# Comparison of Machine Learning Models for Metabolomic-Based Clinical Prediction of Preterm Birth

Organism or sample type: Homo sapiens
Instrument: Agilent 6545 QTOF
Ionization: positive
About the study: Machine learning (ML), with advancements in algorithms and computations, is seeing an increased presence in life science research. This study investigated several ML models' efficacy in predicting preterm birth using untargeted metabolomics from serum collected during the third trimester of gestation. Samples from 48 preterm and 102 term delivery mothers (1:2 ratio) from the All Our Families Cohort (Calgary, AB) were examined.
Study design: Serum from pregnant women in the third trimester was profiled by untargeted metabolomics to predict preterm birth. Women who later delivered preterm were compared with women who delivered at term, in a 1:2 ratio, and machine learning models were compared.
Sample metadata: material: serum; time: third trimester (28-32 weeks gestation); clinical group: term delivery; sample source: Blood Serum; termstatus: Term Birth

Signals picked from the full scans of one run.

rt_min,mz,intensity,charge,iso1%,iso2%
0.75,151.035,2.6e3,1,15,14
0.75,110.009,8.0e3,1,13,13
0.76,73.532,1.5e3,-,-,-
0.77,147.113,3.2e3,-,-,-
0.78,168.077,3.3e3,-,-,-
0.78,140.068,5.6e3,-,-,-
0.80,191.077,1.4e3,-,-,-
0.80,189.160,1.4e3,-,-,-
0.81,219.083,8.4e3,1,6,-
0.81,90.976,1.9e4,-,-,-
0.82,175.119,1.2e4,1,5,-
0.82,197.101,4.5e3,1,6,-
0.82,132.904,1.4e3,-,-,-
0.83,158.964,2.1e4,1,2,-
0.83,226.952,1.5e5,1,1,1
0.83,362.926,2.2e4,-,-,-
0.83,294.939,9.8e3,1,4,-
0.84,430.913,2.7e4,1,4,1
0.84,634.875,1.3e4,1,6,-
0.84,770.849,9.7e3,1,7,-
0.84,838.837,7.4e3,1,9,-
0.84,906.823,4.4e3,1,9,-
0.84,668.868,1.5e3,-,-,-
0.84,736.855,1.2e3,-,-,-
0.84,498.900,1.6e4,1,5,-
0.84,566.888,1.4e4,1,5,-
0.84,702.862,1.3e4,1,6,-
0.84,242.926,5.9e3,-,-,-
0.84,974.810,2.5e3,1,14,-
0.84,378.900,1.5e3,-,-,-
0.85,537.195,7.2e4,1,11,-
0.85,296.065,1.2e4,1,7,6
0.85,605.181,9.6e3,-,-,-
0.85,446.886,1.7e3,-,-,-
0.86,552.040,1.8e3,-,-,-
0.87,416.066,8.1e3,1,10,-
0.87,484.053,4.5e3,1,11,-
0.87,620.027,1.3e3,-,-,-
0.88,280.093,3.5e5,1,6,1
0.88,348.079,5.0e4,1,6,-
0.88,221.018,4.5e3,-,-,-
0.88,420.884,2.1e3,-,-,-
0.88,191.040,1.7e3,-,-,-
0.88,352.896,1.6e3,-,-,-
0.88,134.019,1.6e3,-,-,-
0.88,216.923,8.0e3,-,-,-
0.88,218.920,2.1e3,-,-,-
0.88,225.034,1.9e3,-,-,-
0.89,104.107,2.3e5,1,3,-
0.89,537.194,1.3e4,-,-,-
0.89,184.094,1.1e4,-,-,-
0.89,317.158,1.0e4,1,7,-
0.89,177.135,5.6e3,-,-,-
0.89,80.948,2.2e3,-,-,-
0.89,383.115,1.8e3,-,-,-
0.90,258.111,3.7e5,1,6,1
0.90,256.821,1.2e3,-,-,-
0.90,162.113,3.1e5,1,4,-
0.91,114.067,7.8e4,1,3,-
0.91,227.125,5.2e3,1,8,-
0.91,94.065,1.4e3,-,-,-
0.91,338.050,6.9e3,1,6,26
0.91,60.056,2.8e3,-,-,-
0.91,173.114,1.9e3,-,-,-
0.91,150.112,1.6e3,-,-,-
0.92,140.069,4.1e4,1,4,-
0.92,136.048,2.1e4,1,3,-
0.92,146.118,6.0e3,1,6,-
0.92,184.094,2.9e3,-,-,-
0.92,396.008,1.2e3,-,-,-
0.94,203.053,5.6e4,1,5,-
0.94,115.036,4.3e4,1,2,-
0.94,215.070,3.1e4,1,3,-
0.94,214.073,5.5e3,-,-,-
0.94,138.054,4.8e3,1,8,-
0.94,261.012,1.2e3,-,-,-
0.94,203.150,7.5e3,1,7,-
0.94,152.068,2.2e3,-,-,-
0.95,166.085,1.8e5,1,4,-
0.95,257.160,1.6e3,-,-,-
0.96,144.103,4.2e5,1,5,-
0.96,118.123,5.1e4,1,4,-
0.96,170.080,1.5e3,-,-,-
0.96,132.077,3.0e4,1,4,-
0.96,130.050,1.3e3,-,-,-
0.98,160.134,2.3e4,1,6,-
0.98,203.140,2.8e3,-,-,-
0.98,147.077,1.8e3,-,-,-
0.98,120.066,1.6e3,-,-,-
0.98,302.130,1.2e3,-,-,-
0.98,214.142,1.2e3,-,-,-
0.99,174.149,1.5e4,1,10,-
0.99,233.063,4.7e3,-,-,-
0.99,199.115,3.3e3,1,12,-
0.99,113.107,1.6e3,-,-,-
0.99,188.128,1.2e3,-,-,-
0.99,192.160,3.8e5,1,7,-
0.99,202.181,2.7e5,1,8,-
0.99,186.112,2.3e3,-,-,-
0.99,146.092,1.9e3,-,-,-
0.99,102.092,1.5e3,-,-,-
0.99,205.048,1.3e3,-,-,-
0.99,262.128,1.2e3,-,-,-
1.00,189.074,3.0e5,1,4,1
1.00,118.086,1.1e5,1,3,-
1.00,116.071,5.3e4,1,4,-
1.00,169.035,6.7e3,-,-,-
1.00,186.088,5.3e3,1,8,12
1.00,280.138,2.9e3,-,-,-
1.00,148.097,2.8e3,-,-,-
1.00,132.101,2.3e3,-,-,-
1.00,263.110,2.1e3,-,-,-
1.00,172.133,1.6e3,-,-,-
1.00,284.169,1.3e3,-,-,-
1.00,216.098,1.2e3,-,-,-
1.00,158.154,6.7e4,1,6,-
1.00,130.086,1.2e4,1,6,-
1.00,72.081,6.1e3,-,-,-
1.00,229.155,3.6e3,-,-,-
1.01,144.077,1.2e3,-,-,-
1.02,173.092,3.0e3,-,-,-
1.05,191.052,1.2e3,-,-,-
1.06,218.102,3.5e3,1,13,-
1.06,127.048,1.7e3,-,-,-
1.09,259.026,7.4e3,-,-,-
1.09,261.022,2.0e3,-,-,-
1.10,150.058,2.6e3,-,-,-
1.10,131.930,2.2e3,-,-,-
1.10,229.066,1.2e3,-,-,-
1.11,209.060,1.9e3,-,-,-
1.11,112.028,4.6e4,1,2,2
1.11,112.530,2.8e3,-,-,-
1.11,103.023,2.5e3,-,-,-
1.11,238.013,2.2e3,-,-,-
1.11,123.055,1.3e3,-,-,-
1.12,188.000,1.4e3,-,-,-
1.13,94.504,2.0e3,-,-,-
1.14,269.054,3.4e3,1,9,-
1.14,166.084,1.4e3,-,-,-
1.15,131.002,1.8e3,-,-,-
1.15,191.972,1.2e3,-,-,-
1.16,192.980,2.6e3,-,-,-
1.17,113.963,4.6e3,-,-,-
1.17,177.007,1.3e4,-,-,-
1.17,193.997,1.2e3,-,-,-
1.18,140.068,5.0e3,1,6,-
1.18,86.518,2.4e3,-,-,-
1.18,72.937,1.8e3,-,-,-
1.18,132.004,1.5e3,-,-,-
1.19,158.962,2.2e3,-,-,-
1.19,66.004,1.7e3,-,-,-
1.20,214.141,4.6e3,-,-,-
1.21,192.160,1.1e5,1,6,1
1.21,174.149,5.1e3,1,9,-
1.21,221.033,2.4e3,-,-,-
1.21,159.028,1.6e3,-,-,-
1.21,129.052,7.6e3,-,-,-
1.21,280.138,4.1e3,-,-,-
1.21,262.128,2.1e3,-,-,-
1.22,169.036,5.2e4,1,4,-
1.22,150.058,2.0e4,1,5,6
1.22,137.045,7.7e3,-,-,-
1.22,216.159,2.1e3,-,-,-
1.22,174.992,1.9e3,-,-,-
1.22,186.149,1.5e3,-,-,-
1.22,215.176,1.4e3,-,-,-
1.22,190.143,1.3e3,-,-,-
1.22,202.181,4.4e5,1,9,-
1.22,158.154,2.1e5,1,6,-
1.22,182.082,6.9e4,1,5,-
1.22,121.051,6.5e4,1,4,-
1.22,229.155,1.8e4,1,8,-
1.22,136.075,1.2e4,1,6,-
1.22,294.154,1.0e4,1,11,-
1.22,102.127,1.0e4,1,6,-
1.22,130.050,9.4e3,1,7,-
1.22,156.138,8.1e3,1,9,-
1.22,165.054,7.1e3,1,12,-
1.22,276.216,6.1e3,1,13,-
1.22,291.104,5.8e3,1,10,-
1.22,187.057,5.8e3,1,7,-
1.22,198.074,4.7e3,1,8,-
1.22,133.032,4.6e3,-,-,-
1.22,231.084,4.1e3,-,-,-
1.22,173.091,3.9e3,-,-,-
1.22,276.143,3.8e3,1,12,-
1.22,123.044,3.8e3,-,-,-
1.22,220.118,2.4e3,-,-,-
1.22,172.133,2.4e3,1,12,-
1.22,174.114,2.3e3,1,16,-
1.22,113.107,2.1e3,-,-,-
1.22,119.049,2.1e3,-,-,-
1.22,102.091,2.0e3,-,-,-
1.22,213.123,1.8e3,-,-,-
1.22,147.044,1.8e3,-,-,-
1.22,215.052,1.7e3,-,-,-
1.22,208.154,1.7e3,-,-,-
1.22,241.154,1.7e3,1,18,-
1.22,188.127,1.6e3,-,-,-
1.22,291.069,1.5e3,-,-,-
